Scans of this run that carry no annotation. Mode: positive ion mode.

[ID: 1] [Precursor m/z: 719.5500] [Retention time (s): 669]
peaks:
[117.0985, 100%]
[716.5379, 97%]
[679.5029, 90%]
[447.3180, 89%]
[489.3514, 88%]
[431.3050, 84%]
[489.8527, 84%]
[467.3383, 84%]
[525.3867, 77%]
[554.4031, 72%]

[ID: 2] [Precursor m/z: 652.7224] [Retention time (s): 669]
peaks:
[652.7228, 100%]
[197.1282, 7%]
[598.9290, 6%]
[512.3698, 6%]
[638.8907, 5%]
[520.7695, 5%]
[117.1012, 5%]
[87.0475, 5%]
[199.1037, 5%]
[358.9207, 5%]

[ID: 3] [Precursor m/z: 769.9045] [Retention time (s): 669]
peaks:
[769.9039, 100%]
[720.8669, 14%]
[721.5367, 14%]
[721.2071, 12%]
[721.8646, 8%]
[533.3765, 5%]
[467.8434, 4%]
[504.3657, 4%]
[467.3330, 4%]
[722.5374, 4%]

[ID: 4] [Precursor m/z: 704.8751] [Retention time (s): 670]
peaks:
[438.3116, 100%]
[447.3160, 99%]
[351.2448, 98%]
[505.3639, 90%]
[496.3569, 83%]
[380.2667, 80%]
[679.5044, 75%]
[525.3825, 74%]
[409.2936, 68%]
[371.2624, 68%]

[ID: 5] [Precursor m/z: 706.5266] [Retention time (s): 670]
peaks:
[706.5269, 100%]
[438.3162, 3%]
[389.2743, 3%]
[447.3187, 3%]
[409.2933, 2%]
[563.4083, 2%]
[496.3584, 2%]
[525.3806, 2%]
[496.8660, 2%]
[438.8119, 2%]

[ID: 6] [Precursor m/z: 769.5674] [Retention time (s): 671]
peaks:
[769.5687, 100%]
[721.1984, 17%]
[721.5350, 16%]
[720.8648, 11%]
[721.8680, 10%]
[722.1985, 9%]
[562.4063, 5%]
[313.2169, 4%]
[477.3270, 3%]
[417.7853, 3%]

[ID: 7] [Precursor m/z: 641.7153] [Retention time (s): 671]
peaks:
[641.7164, 100%]
[482.3399, 14%]
[403.2690, 14%]
[621.4482, 12%]
[163.0057, 12%]
[361.2363, 12%]
[402.2753, 11%]
[337.2292, 10%]
[388.2646, 10%]
[631.3300, 9%]

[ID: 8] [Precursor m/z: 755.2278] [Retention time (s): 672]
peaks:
[755.2266, 100%]
[706.8617, 19%]
[706.5260, 19%]
[706.1901, 14%]
[707.1945, 8%]
[707.8640, 5%]
[735.8754, 5%]
[707.5364, 4%]
[540.3870, 3%]
[453.3130, 3%]

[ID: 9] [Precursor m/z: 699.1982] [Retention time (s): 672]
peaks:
[438.3152, 100%]
[389.2737, 83%]
[467.3323, 80%]
[525.3786, 77%]
[467.8358, 65%]
[496.3595, 61%]
[313.2175, 59%]
[409.7896, 59%]
[380.2682, 57%]
[447.3190, 52%]

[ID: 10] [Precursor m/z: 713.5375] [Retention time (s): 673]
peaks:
[711.5047, 100%]
[711.2610, 57%]
[460.8320, 46%]
[438.3062, 42%]
[373.2570, 40%]
[711.8527, 37%]
[371.2631, 35%]
[467.3353, 34%]
[431.3048, 33%]
[244.1818, 30%]

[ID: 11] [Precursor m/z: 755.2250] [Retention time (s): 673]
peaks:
[755.2257, 100%]
[706.5229, 18%]
[706.8578, 18%]
[706.1879, 14%]
[707.1891, 8%]
[707.5368, 3%]
[366.2579, 3%]
[402.2816, 3%]
[424.7979, 3%]
[505.3624, 3%]

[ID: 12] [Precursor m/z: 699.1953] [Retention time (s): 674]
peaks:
[409.2873, 100%]
[467.3362, 60%]
[389.2749, 50%]
[380.2646, 46%]
[409.7897, 45%]
[496.3578, 45%]
[496.8587, 44%]
[438.3151, 39%]
[447.3161, 39%]
[186.1337, 36%]

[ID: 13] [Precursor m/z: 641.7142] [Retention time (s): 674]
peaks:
[641.7143, 100%]
[235.0256, 13%]
[186.1344, 13%]
[148.9905, 12%]
[461.3142, 12%]
[373.2748, 11%]
[637.7640, 10%]
[305.1648, 9%]
[199.0134, 9%]
[337.2284, 9%]

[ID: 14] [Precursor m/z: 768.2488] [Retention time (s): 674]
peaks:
[721.2026, 100%]
[721.5364, 88%]
[721.8669, 67%]
[720.8674, 65%]
[563.4073, 29%]
[417.2859, 27%]
[504.8543, 25%]
[117.0983, 24%]
[505.3582, 23%]
[533.3767, 22%]

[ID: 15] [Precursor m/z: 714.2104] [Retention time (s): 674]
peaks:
[525.3829, 100%]
[467.3334, 99%]
[712.5087, 97%]
[460.3286, 96%]
[496.3559, 93%]
[547.3915, 74%]
[712.1755, 74%]
[373.2567, 68%]
[554.3980, 67%]
[389.2727, 67%]

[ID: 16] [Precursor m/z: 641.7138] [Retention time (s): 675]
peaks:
[641.7115, 100%]
[489.3540, 15%]
[525.3786, 12%]
[327.2441, 10%]
[576.9089, 9%]
[639.1240, 8%]
[359.8847, 8%]
[627.0453, 8%]
[605.4849, 8%]
[175.1459, 7%]

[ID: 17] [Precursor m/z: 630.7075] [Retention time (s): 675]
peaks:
[630.7080, 100%]
[158.9750, 20%]
[526.3725, 14%]
[554.9093, 13%]
[403.7593, 12%]
[430.9633, 12%]
[467.3459, 11%]
[460.3412, 11%]
[221.0157, 11%]
[380.2709, 11%]

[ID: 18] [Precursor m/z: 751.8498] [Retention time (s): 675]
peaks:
[706.5226, 100%]
[706.1889, 70%]
[706.8586, 48%]
[707.1909, 46%]
[707.5306, 12%]
[453.3221, 11%]
[583.4196, 11%]
[467.3307, 10%]
[540.3947, 10%]
[117.0978, 9%]

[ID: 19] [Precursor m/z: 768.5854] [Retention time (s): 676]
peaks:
[721.2027, 100%]
[720.8657, 98%]
[721.5362, 88%]
[438.3120, 52%]
[417.2912, 41%]
[649.9727, 35%]
[504.8528, 32%]
[504.3452, 31%]
[765.2549, 31%]
[533.3790, 29%]

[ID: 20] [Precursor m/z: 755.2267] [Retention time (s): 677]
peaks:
[755.2261, 100%]
[706.5259, 14%]
[706.1890, 8%]
[707.1972, 7%]
[706.8553, 6%]
[389.2745, 2%]
[482.3397, 2%]
[380.2673, 2%]
[511.3594, 2%]
[707.5303, 2%]

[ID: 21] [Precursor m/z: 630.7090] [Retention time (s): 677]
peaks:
[630.7084, 100%]
[576.3990, 12%]
[108.0911, 11%]
[313.2189, 11%]
[300.2193, 10%]
[329.2621, 10%]
[554.9055, 10%]
[158.9704, 10%]
[449.6642, 10%]
[598.4176, 9%]

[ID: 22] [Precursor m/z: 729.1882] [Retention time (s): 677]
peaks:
[706.1899, 100%]
[706.8576, 95%]
[706.5234, 94%]
[707.1954, 29%]
[707.5260, 20%]
[725.8743, 11%]
[725.5261, 9%]
[726.8794, 8%]
[689.0045, 8%]
[726.2070, 7%]

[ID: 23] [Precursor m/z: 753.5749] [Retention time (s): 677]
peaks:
[706.5258, 100%]
[706.1912, 94%]
[706.8610, 73%]
[707.1954, 39%]
[707.5259, 17%]
[424.2961, 11%]
[117.0991, 11%]
[361.2372, 9%]
[511.3662, 9%]
[409.2894, 9%]

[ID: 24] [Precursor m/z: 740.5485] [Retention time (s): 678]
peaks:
[740.5485, 100%]
[721.2023, 15%]
[720.8694, 9%]
[721.8658, 6%]
[409.2897, 6%]
[721.5335, 6%]
[438.3102, 6%]
[700.2504, 5%]
[577.3969, 5%]
[496.3622, 5%]

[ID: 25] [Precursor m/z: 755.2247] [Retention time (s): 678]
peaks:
[755.2249, 100%]
[706.8588, 7%]
[706.5228, 7%]
[706.1892, 4%]
[707.1941, 3%]
[707.5237, 2%]
[563.4023, 2%]
[482.3356, 2%]
[707.8728, 2%]
[482.8450, 2%]

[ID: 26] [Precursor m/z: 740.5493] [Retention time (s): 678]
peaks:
[740.5488, 100%]
[720.8680, 11%]
[438.3165, 9%]
[737.5394, 5%]
[467.3365, 5%]
[108.0938, 5%]
[496.3493, 5%]
[736.8616, 4%]
[739.0272, 4%]
[437.8122, 4%]

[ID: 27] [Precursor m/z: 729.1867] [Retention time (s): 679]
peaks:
[706.5220, 100%]
[706.1890, 83%]
[706.8595, 69%]
[707.1905, 43%]
[726.2068, 36%]
[725.5367, 23%]
[725.8699, 20%]
[707.5275, 14%]
[706.5957, 9%]
[726.5439, 9%]

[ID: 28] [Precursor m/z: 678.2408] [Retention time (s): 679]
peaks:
[678.2350, 100%]
[674.7413, 17%]
[540.3802, 17%]
[337.2247, 11%]
[599.4333, 11%]
[136.0891, 10%]
[425.2907, 10%]
[449.3094, 10%]
[648.8864, 10%]
[675.2349, 10%]

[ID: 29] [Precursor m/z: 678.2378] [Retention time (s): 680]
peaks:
[678.2398, 100%]
[489.3540, 13%]
[117.0994, 13%]
[266.1925, 13%]
[643.9084, 12%]
[672.6850, 12%]
[599.9125, 11%]
[641.4691, 11%]
[663.4891, 11%]
[164.0712, 10%]

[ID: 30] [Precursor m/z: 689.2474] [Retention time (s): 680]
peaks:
[689.2449, 100%]
[687.1726, 64%]
[687.5046, 45%]
[686.8361, 33%]
[519.8608, 20%]
[389.2801, 19%]
[505.3476, 19%]
[175.1450, 18%]
[411.9373, 17%]
[117.0979, 17%]

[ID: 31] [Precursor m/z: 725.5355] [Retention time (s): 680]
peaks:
[725.5349, 100%]
[706.1871, 49%]
[706.5264, 39%]
[706.8550, 33%]
[721.8704, 14%]
[707.1975, 12%]
[722.5280, 12%]
[583.4160, 8%]
[438.3129, 8%]
[705.9453, 8%]

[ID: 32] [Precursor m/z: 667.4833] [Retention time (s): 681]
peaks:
[667.4830, 100%]
[570.4138, 11%]
[483.8357, 10%]
[219.1499, 9%]
[351.7432, 9%]
[359.2458, 9%]
[533.8697, 9%]
[397.2898, 9%]
[366.1684, 9%]
[548.4008, 8%]

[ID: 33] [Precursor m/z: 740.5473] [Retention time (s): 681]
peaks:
[740.5480, 100%]
[737.0278, 4%]
[117.0982, 3%]
[720.8685, 3%]
[679.5005, 3%]
[431.3037, 3%]
[438.3180, 3%]
[525.3734, 3%]
[467.3339, 2%]
[723.5238, 2%]

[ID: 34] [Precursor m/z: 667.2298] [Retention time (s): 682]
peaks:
[667.2315, 100%]
[664.7310, 9%]
[657.4623, 9%]
[468.8244, 9%]
[158.9737, 8%]
[417.2898, 8%]
[665.2026, 8%]
[453.3163, 7%]
[177.1190, 7%]
[395.7729, 7%]

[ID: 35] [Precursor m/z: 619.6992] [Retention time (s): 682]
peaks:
[619.6924, 100%]
[615.6266, 28%]
[604.0699, 22%]
[377.2328, 21%]
[540.0379, 20%]
[532.0605, 20%]
[342.2587, 18%]
[558.0594, 18%]
[177.0183, 18%]
[468.8244, 17%]

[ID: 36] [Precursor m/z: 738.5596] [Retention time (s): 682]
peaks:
[736.7744, 100%]
[737.0281, 88%]
[438.8102, 81%]
[736.5240, 79%]
[117.0989, 77%]
[389.2723, 69%]
[409.2866, 69%]
[433.3056, 65%]
[467.3289, 60%]
[505.3627, 60%]

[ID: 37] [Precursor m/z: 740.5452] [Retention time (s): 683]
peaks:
[740.5472, 100%]
[438.3097, 3%]
[380.2698, 2%]
[547.3959, 1%]
[489.3506, 1%]
[375.2552, 1%]
[433.2959, 1%]
[438.8109, 1%]
[389.2722, 1%]
[525.3771, 1%]

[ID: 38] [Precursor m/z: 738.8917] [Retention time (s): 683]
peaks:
[431.3025, 100%]
[737.2814, 85%]
[489.3382, 85%]
[505.3621, 83%]
[518.8685, 83%]
[547.3850, 82%]
[380.2666, 80%]
[518.3716, 76%]
[736.7815, 75%]
[409.2885, 73%]

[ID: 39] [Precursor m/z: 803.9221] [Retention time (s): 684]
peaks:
[803.9217, 100%]
[755.2258, 23%]
[755.8857, 14%]
[706.8597, 10%]
[755.5465, 9%]
[754.8790, 9%]
[380.7655, 8%]
[497.8455, 6%]
[410.2766, 6%]
[755.9277, 6%]

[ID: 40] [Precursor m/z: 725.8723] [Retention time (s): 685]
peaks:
[725.8726, 100%]
[706.1885, 6%]
[706.5226, 5%]
[467.3342, 4%]
[706.8644, 4%]
[409.2913, 4%]
[389.2726, 3%]
[679.4905, 3%]
[467.8429, 3%]
[438.3104, 3%]

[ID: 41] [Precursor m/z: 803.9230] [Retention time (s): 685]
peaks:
[803.9267, 100%]
[755.2282, 12%]
[755.5520, 5%]
[755.8920, 5%]
[117.0964, 5%]
[737.5327, 5%]
[725.8697, 5%]
[747.3616, 5%]
[555.3909, 4%]
[787.4732, 4%]

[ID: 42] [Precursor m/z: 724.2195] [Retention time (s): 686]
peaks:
[380.2671, 100%]
[467.3340, 75%]
[721.1957, 67%]
[175.1407, 65%]
[447.3180, 59%]
[438.3123, 58%]
[496.3573, 57%]
[389.2694, 56%]
[409.2845, 51%]
[563.4056, 50%]

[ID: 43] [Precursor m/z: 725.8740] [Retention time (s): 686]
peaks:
[725.8748, 100%]
[438.3104, 4%]
[467.3362, 4%]
[496.3559, 3%]
[447.3194, 3%]
[409.2900, 2%]
[621.4538, 2%]
[525.3792, 2%]
[351.2420, 2%]
[706.1924, 2%]

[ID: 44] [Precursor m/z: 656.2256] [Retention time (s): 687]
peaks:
[656.2237, 100%]
[591.9185, 12%]
[115.0833, 11%]
[512.3545, 10%]
[447.3048, 9%]
[654.4216, 8%]
[431.3044, 8%]
[635.4425, 7%]
[388.2711, 7%]
[137.1163, 7%]

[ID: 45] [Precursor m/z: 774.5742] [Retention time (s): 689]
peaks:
[774.5742, 100%]
[725.8741, 34%]
[725.5400, 28%]
[726.2070, 27%]
[726.5423, 21%]
[726.8721, 11%]
[419.2793, 6%]
[727.2089, 6%]
[423.2896, 6%]
[569.4164, 5%]

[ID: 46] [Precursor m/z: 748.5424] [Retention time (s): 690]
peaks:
[725.8762, 100%]
[725.5374, 88%]
[726.2092, 84%]
[726.5430, 27%]
[714.7738, 13%]
[726.8753, 11%]
[706.5264, 10%]
[745.2261, 9%]
[715.0072, 9%]
[727.8821, 8%]

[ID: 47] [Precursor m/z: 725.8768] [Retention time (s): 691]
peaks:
[725.8765, 100%]
[467.3372, 3%]
[438.3133, 3%]
[496.3593, 2%]
[409.2907, 2%]
[438.8161, 2%]
[389.2744, 2%]
[554.4053, 2%]
[525.3822, 2%]
[380.2717, 1%]

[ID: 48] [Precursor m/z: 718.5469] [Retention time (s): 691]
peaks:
[409.2872, 100%]
[438.3119, 86%]
[496.3612, 67%]
[467.8444, 64%]
[505.3684, 54%]
[117.0985, 51%]
[525.3802, 51%]
[467.3346, 49%]
[496.8603, 47%]
[438.8183, 47%]

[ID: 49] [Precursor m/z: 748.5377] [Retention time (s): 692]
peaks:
[725.8739, 100%]
[726.2128, 60%]
[725.5392, 59%]
[726.5424, 39%]
[726.8772, 19%]
[727.2214, 9%]
[745.5490, 8%]
[714.7543, 7%]
[744.8854, 7%]
[725.7865, 7%]

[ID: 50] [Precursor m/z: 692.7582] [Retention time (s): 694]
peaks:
[692.7563, 100%]
[689.0086, 25%]
[221.1521, 25%]
[331.2203, 21%]
[99.1018, 19%]
[393.2387, 18%]
[620.9481, 17%]
[678.0187, 17%]
[562.4077, 15%]
[378.2691, 14%]

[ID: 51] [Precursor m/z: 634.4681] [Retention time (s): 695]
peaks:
[634.4631, 100%]
[158.9740, 32%]
[397.1830, 20%]
[504.3590, 19%]
[373.2554, 17%]
[329.2633, 16%]
[343.2567, 15%]
[518.3716, 14%]
[231.0885, 13%]
[344.2309, 13%]

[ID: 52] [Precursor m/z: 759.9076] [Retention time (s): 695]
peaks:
[759.9040, 100%]
[740.8986, 16%]
[740.5607, 12%]
[460.3391, 10%]
[351.2467, 8%]
[740.2219, 7%]
[438.3117, 6%]
[422.3008, 6%]
[665.4774, 6%]
[431.3018, 5%]

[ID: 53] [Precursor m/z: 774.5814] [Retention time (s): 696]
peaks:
[774.5814, 100%]
[725.8795, 17%]
[726.2129, 12%]
[726.5460, 9%]
[725.5436, 8%]
[726.8850, 6%]
[453.3126, 3%]
[569.4145, 3%]
[482.3413, 3%]
[679.4964, 3%]

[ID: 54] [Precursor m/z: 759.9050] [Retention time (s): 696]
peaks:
[759.9064, 100%]
[740.5483, 9%]
[740.2188, 6%]
[723.5397, 5%]
[186.1370, 5%]
[725.7747, 5%]
[409.7943, 4%]
[438.8224, 4%]
[641.4841, 4%]
[431.3083, 4%]

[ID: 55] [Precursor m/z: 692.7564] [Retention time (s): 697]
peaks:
[692.7569, 100%]
[323.0685, 17%]
[562.4163, 17%]
[689.4968, 15%]
[345.2449, 14%]
[534.3853, 14%]
[449.3067, 13%]
[465.9934, 13%]
[195.1278, 13%]
[454.3087, 13%]

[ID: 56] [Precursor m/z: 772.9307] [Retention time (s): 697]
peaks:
[725.8804, 100%]
[725.5435, 79%]
[726.2154, 70%]
[726.5571, 30%]
[726.8707, 15%]
[652.4741, 14%]
[477.3379, 13%]
[496.3567, 13%]
[453.8221, 11%]
[438.3148, 10%]

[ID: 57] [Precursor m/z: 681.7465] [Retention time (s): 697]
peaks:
[681.7483, 100%]
[396.2701, 13%]
[678.7471, 13%]
[255.1729, 9%]
[468.8103, 8%]
[503.0132, 8%]
[435.2805, 8%]
[576.9305, 8%]
[595.4116, 8%]
[671.5030, 7%]

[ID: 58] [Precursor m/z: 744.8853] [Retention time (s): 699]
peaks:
[744.8875, 100%]
[725.8735, 28%]
[726.2026, 25%]
[725.5367, 24%]
[741.2176, 10%]
[409.2832, 9%]
[467.3358, 8%]
[525.8824, 8%]
[703.5034, 7%]
[438.3184, 7%]

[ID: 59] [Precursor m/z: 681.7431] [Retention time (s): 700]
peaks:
[681.7454, 100%]
[678.2260, 8%]
[87.0863, 7%]
[569.4109, 7%]
[533.8699, 7%]
[461.3370, 6%]
[608.4227, 6%]
[678.4933, 6%]
[627.4036, 6%]
[645.2057, 6%]

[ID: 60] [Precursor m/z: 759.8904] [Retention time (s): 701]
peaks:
[759.8919, 100%]
[389.2670, 3%]
[313.2149, 3%]
[438.3086, 3%]
[467.8386, 3%]
[460.3288, 3%]
[467.3267, 2%]
[447.3113, 2%]
[525.3837, 2%]
[175.1418, 2%]

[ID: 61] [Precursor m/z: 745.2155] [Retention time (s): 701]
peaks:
[745.2149, 100%]
[725.8680, 10%]
[725.5303, 9%]
[726.2069, 6%]
[496.3566, 5%]
[467.3247, 5%]
[438.8162, 4%]
[409.2845, 4%]
[313.2141, 4%]
[380.7707, 4%]

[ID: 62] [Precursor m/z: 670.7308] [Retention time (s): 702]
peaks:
[670.7318, 100%]
[397.2792, 10%]
[621.4489, 9%]
[667.4471, 9%]
[663.4856, 9%]
[656.2362, 9%]
[667.9688, 9%]
[89.0632, 8%]
[352.2295, 8%]
[498.6607, 8%]

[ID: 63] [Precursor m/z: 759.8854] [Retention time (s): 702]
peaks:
[759.8853, 100%]
[438.3114, 3%]
[402.2715, 2%]
[447.3131, 2%]
[496.3484, 2%]
[740.0128, 2%]
[737.5264, 2%]
[215.1523, 2%]
[460.3244, 2%]
[431.3029, 2%]

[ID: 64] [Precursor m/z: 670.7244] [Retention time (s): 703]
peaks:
[670.7274, 100%]
[361.2314, 16%]
[668.4378, 15%]
[468.3284, 12%]
[634.4395, 11%]
[667.4720, 11%]
[583.4199, 9%]
[667.4315, 8%]
[607.4180, 8%]
[444.9684, 8%]

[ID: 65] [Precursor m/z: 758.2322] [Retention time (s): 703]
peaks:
[157.1059, 100%]
[467.3257, 96%]
[525.3776, 93%]
[447.3129, 91%]
[389.2666, 81%]
[175.1429, 78%]
[186.1321, 72%]
[467.8355, 65%]
[505.3494, 65%]
[438.3062, 59%]

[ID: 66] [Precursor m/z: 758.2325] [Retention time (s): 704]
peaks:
[496.3518, 100%]
[447.3105, 99%]
[554.4016, 97%]
[186.1355, 95%]
[505.3590, 94%]
[665.4726, 91%]
[409.2820, 86%]
[431.3011, 84%]
[563.3927, 81%]
[438.3030, 81%]

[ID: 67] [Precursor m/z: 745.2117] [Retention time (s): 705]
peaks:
[745.2121, 100%]
[447.3134, 3%]
[467.3329, 3%]
[438.3053, 3%]
[496.3508, 3%]
[409.2815, 3%]
[389.2687, 2%]
[313.2145, 2%]
[438.8080, 2%]
[117.0973, 2%]

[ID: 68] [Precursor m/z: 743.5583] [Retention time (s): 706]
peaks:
[467.3284, 100%]
[679.4852, 87%]
[157.1088, 86%]
[438.8105, 83%]
[409.2826, 81%]
[525.3716, 79%]
[438.3065, 73%]
[380.2642, 72%]
[447.3135, 70%]
[737.5389, 69%]

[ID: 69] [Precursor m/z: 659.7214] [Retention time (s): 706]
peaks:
[659.7199, 100%]
[221.0115, 21%]
[403.2831, 17%]
[562.3939, 17%]
[410.2717, 16%]
[90.9829, 15%]
[507.3300, 14%]
[402.7881, 13%]
[498.3784, 13%]
[504.3466, 13%]

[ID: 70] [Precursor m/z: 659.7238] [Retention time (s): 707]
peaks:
[659.7202, 100%]
[221.0164, 7%]
[388.2653, 6%]
[255.0707, 5%]
[656.3050, 5%]
[354.2387, 5%]
[476.0152, 5%]
[518.3658, 5%]
[354.9949, 5%]
[624.5077, 5%]

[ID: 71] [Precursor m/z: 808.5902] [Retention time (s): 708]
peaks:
[808.5925, 100%]
[760.5539, 18%]
[759.8958, 15%]
[760.2230, 12%]
[759.5501, 9%]
[760.8918, 8%]
[205.1694, 6%]
[166.1362, 6%]
[446.3060, 6%]
[300.8603, 6%]

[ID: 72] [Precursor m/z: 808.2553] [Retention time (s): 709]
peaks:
[808.2522, 100%]
[759.5438, 50%]
[759.8929, 32%]
[760.2198, 23%]
[760.5564, 15%]
[533.8688, 12%]
[759.7299, 11%]
[504.3561, 10%]
[373.2549, 10%]
[744.8862, 10%]

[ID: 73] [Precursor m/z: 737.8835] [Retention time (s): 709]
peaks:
[409.2850, 100%]
[467.8303, 62%]
[447.3139, 54%]
[467.3339, 52%]
[380.2639, 47%]
[554.3993, 39%]
[505.3535, 38%]
[496.3555, 36%]
[437.2997, 34%]
[438.3047, 34%]

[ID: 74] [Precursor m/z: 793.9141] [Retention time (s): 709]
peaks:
[793.9115, 100%]
[745.5427, 43%]
[745.2150, 31%]
[744.8740, 21%]
[745.8787, 20%]
[746.2234, 8%]
[745.3223, 6%]
[438.3120, 5%]
[598.4207, 5%]
[389.2704, 5%]

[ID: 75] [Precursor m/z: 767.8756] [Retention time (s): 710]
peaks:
[745.2125, 100%]
[745.5474, 58%]
[744.8758, 53%]
[745.8824, 36%]
[746.2047, 19%]
[764.5583, 16%]
[764.2277, 14%]
[764.8694, 12%]
[746.2989, 11%]
[765.2533, 11%]

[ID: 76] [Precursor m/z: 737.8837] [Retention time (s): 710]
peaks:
[467.3266, 100%]
[273.1985, 84%]
[554.3968, 83%]
[438.3090, 81%]
[351.2389, 78%]
[409.7838, 78%]
[380.2611, 76%]
[429.2960, 70%]
[233.1821, 66%]
[496.3563, 65%]

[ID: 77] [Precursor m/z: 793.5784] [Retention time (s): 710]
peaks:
[793.5795, 100%]
[745.2116, 78%]
[745.5436, 53%]
[744.8770, 49%]
[745.8807, 46%]
[746.2167, 16%]
[745.6243, 12%]
[554.8981, 10%]
[186.1332, 10%]
[569.9086, 9%]

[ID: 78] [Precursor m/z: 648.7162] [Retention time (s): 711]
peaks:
[648.7188, 100%]
[576.9022, 27%]
[504.8573, 22%]
[327.2372, 19%]
[606.9309, 19%]
[151.0927, 16%]
[166.1411, 16%]
[359.2283, 15%]
[410.2810, 15%]
[201.1370, 14%]

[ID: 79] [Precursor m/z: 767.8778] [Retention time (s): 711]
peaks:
[745.2101, 100%]
[745.5425, 58%]
[744.8774, 43%]
[745.8797, 29%]
[764.2626, 9%]
[763.8958, 8%]
[765.7925, 8%]
[746.2152, 8%]
[746.5449, 7%]
[764.9114, 7%]

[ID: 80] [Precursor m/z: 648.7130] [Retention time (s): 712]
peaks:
[648.7150, 100%]
[438.3192, 24%]
[424.2846, 20%]
[552.3958, 17%]
[195.1570, 17%]
[634.7732, 17%]
[300.6910, 16%]
[443.1751, 16%]
[327.2479, 16%]
[374.2622, 16%]

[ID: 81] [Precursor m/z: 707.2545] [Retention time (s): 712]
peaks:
[707.2523, 100%]
[99.0879, 28%]
[117.0959, 27%]
[418.2820, 22%]
[470.3324, 22%]
[541.2065, 21%]
[483.8322, 21%]
[210.1193, 20%]
[263.0625, 20%]
[426.2993, 20%]

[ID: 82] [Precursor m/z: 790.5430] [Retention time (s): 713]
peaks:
[745.2140, 100%]
[745.5470, 73%]
[744.8795, 67%]
[745.8821, 26%]
[746.2213, 15%]
[540.8755, 12%]
[402.2821, 12%]
[467.3382, 11%]
[453.3187, 10%]
[419.2853, 10%]

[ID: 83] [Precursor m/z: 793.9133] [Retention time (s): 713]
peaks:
[793.9115, 100%]
[745.2101, 40%]
[745.5487, 27%]
[745.8831, 18%]
[744.8782, 14%]
[511.3577, 10%]
[746.2223, 9%]
[569.4070, 6%]
[351.2139, 5%]
[228.8284, 5%]

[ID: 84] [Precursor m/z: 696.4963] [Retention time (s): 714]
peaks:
[696.5010, 100%]
[693.1718, 44%]
[255.1734, 38%]
[693.2388, 33%]
[255.0703, 33%]
[490.3339, 33%]
[290.1768, 32%]
[501.7038, 30%]
[570.0416, 30%]
[660.2062, 30%]

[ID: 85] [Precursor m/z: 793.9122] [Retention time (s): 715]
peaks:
[793.9142, 100%]
[745.5441, 41%]
[745.2082, 32%]
[744.8831, 17%]
[745.8762, 15%]
[746.2161, 8%]
[467.3254, 7%]
[175.1402, 6%]
[424.2906, 6%]
[496.8470, 6%]

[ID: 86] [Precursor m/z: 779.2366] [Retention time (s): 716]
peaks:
[779.2400, 100%]
[373.2505, 13%]
[351.7396, 12%]
[489.3490, 10%]
[233.1881, 10%]
[518.3472, 9%]
[777.5836, 9%]
[322.2181, 8%]
[313.2211, 8%]
[460.3304, 8%]

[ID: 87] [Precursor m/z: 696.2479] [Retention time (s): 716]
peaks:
[696.2464, 100%]
[328.2144, 23%]
[226.9620, 20%]
[411.2917, 18%]
[90.9830, 18%]
[541.3777, 17%]
[692.9977, 16%]
[417.2804, 16%]
[498.0154, 16%]
[681.9860, 16%]

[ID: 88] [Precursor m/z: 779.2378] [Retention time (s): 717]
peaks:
[779.2357, 100%]
[777.2898, 9%]
[547.3984, 8%]
[467.3367, 7%]
[460.3276, 7%]
[375.2477, 6%]
[489.8504, 5%]
[518.8769, 5%]
[431.8065, 5%]
[439.3062, 5%]

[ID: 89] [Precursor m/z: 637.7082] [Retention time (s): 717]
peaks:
[637.7047, 100%]
[377.2373, 35%]
[467.3192, 30%]
[387.2650, 28%]
[294.9479, 24%]
[494.3398, 22%]
[482.3198, 22%]
[234.1947, 22%]
[474.8140, 22%]
[479.6651, 22%]

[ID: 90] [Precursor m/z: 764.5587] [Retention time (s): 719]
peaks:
[764.5619, 100%]
[745.2115, 24%]
[745.5433, 15%]
[744.8723, 14%]
[438.8021, 13%]
[467.3312, 8%]
[158.9696, 7%]
[761.6504, 7%]
[745.7194, 7%]
[641.4529, 6%]

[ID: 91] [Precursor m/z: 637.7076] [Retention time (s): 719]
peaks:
[637.7087, 100%]
[158.9771, 23%]
[583.9189, 23%]
[468.3297, 21%]
[403.2796, 18%]
[489.3444, 18%]
[526.3566, 18%]
[525.3806, 17%]
[625.9386, 16%]
[299.1967, 16%]

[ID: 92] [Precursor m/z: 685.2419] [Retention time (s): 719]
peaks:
[313.2188, 100%]
[345.2191, 85%]
[194.1363, 84%]
[613.9107, 82%]
[343.2333, 81%]
[648.7001, 76%]
[374.2353, 74%]
[163.0119, 72%]
[670.9838, 71%]
[573.4029, 70%]

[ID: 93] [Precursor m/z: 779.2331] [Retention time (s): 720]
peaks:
[779.2335, 100%]
[460.3181, 7%]
[438.8159, 6%]
[373.2464, 4%]
[409.2865, 4%]
[489.3406, 4%]
[157.1285, 4%]
[583.9221, 4%]
[491.3402, 4%]
[720.5372, 3%]

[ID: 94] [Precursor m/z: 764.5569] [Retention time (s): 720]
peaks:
[764.5576, 100%]
[744.8683, 18%]
[438.8142, 7%]
[745.2117, 6%]
[496.3518, 6%]
[729.5332, 5%]
[584.4171, 5%]
[621.4484, 5%]
[563.4038, 5%]
[186.1301, 5%]

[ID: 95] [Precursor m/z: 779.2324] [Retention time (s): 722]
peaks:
[779.2311, 100%]
[496.3491, 7%]
[438.3050, 6%]
[431.8019, 5%]
[467.8233, 4%]
[525.3734, 4%]
[665.4821, 3%]
[518.3665, 3%]
[554.8918, 3%]
[243.1709, 3%]

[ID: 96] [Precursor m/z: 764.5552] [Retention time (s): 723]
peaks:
[764.5544, 100%]
[467.3275, 6%]
[409.2799, 5%]
[438.3000, 4%]
[744.8637, 4%]
[745.5383, 4%]
[745.2106, 3%]
[313.2085, 3%]
[409.7804, 3%]
[380.2610, 3%]

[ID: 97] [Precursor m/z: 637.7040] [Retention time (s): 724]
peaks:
[637.7042, 100%]
[330.2563, 15%]
[165.1139, 13%]
[467.3376, 12%]
[633.1115, 12%]
[366.2797, 12%]
[455.3217, 12%]
[351.2337, 11%]
[609.9423, 11%]
[634.9587, 11%]

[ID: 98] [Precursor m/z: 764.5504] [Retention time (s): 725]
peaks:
[764.5515, 100%]
[745.2083, 5%]
[438.3032, 4%]
[496.3452, 3%]
[554.8907, 3%]
[612.4288, 2%]
[505.3490, 2%]
[409.2795, 2%]
[467.8255, 2%]
[721.7578, 2%]

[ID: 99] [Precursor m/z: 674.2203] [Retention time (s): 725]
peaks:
[674.2241, 100%]
[395.2581, 19%]
[518.3447, 19%]
[424.2868, 19%]
[489.3347, 19%]
[591.4129, 19%]
[163.0021, 19%]
[644.9276, 18%]
[475.8304, 16%]
[511.3394, 16%]

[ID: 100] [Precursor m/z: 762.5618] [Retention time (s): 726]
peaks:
[467.3275, 100%]
[380.2558, 100%]
[496.3402, 96%]
[175.1378, 92%]
[554.3818, 86%]
[496.8425, 80%]
[117.0964, 79%]
[447.3084, 76%]
[389.2675, 71%]
[409.7794, 71%]

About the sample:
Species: Mus musculus
MS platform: maXis
Sample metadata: time: day of treatment: d1; treatment stage: Treatment; method: C18 reverse phase, positive ESI LC-MS/MS; material: feces; treatment: GOS in drinking water
Accession: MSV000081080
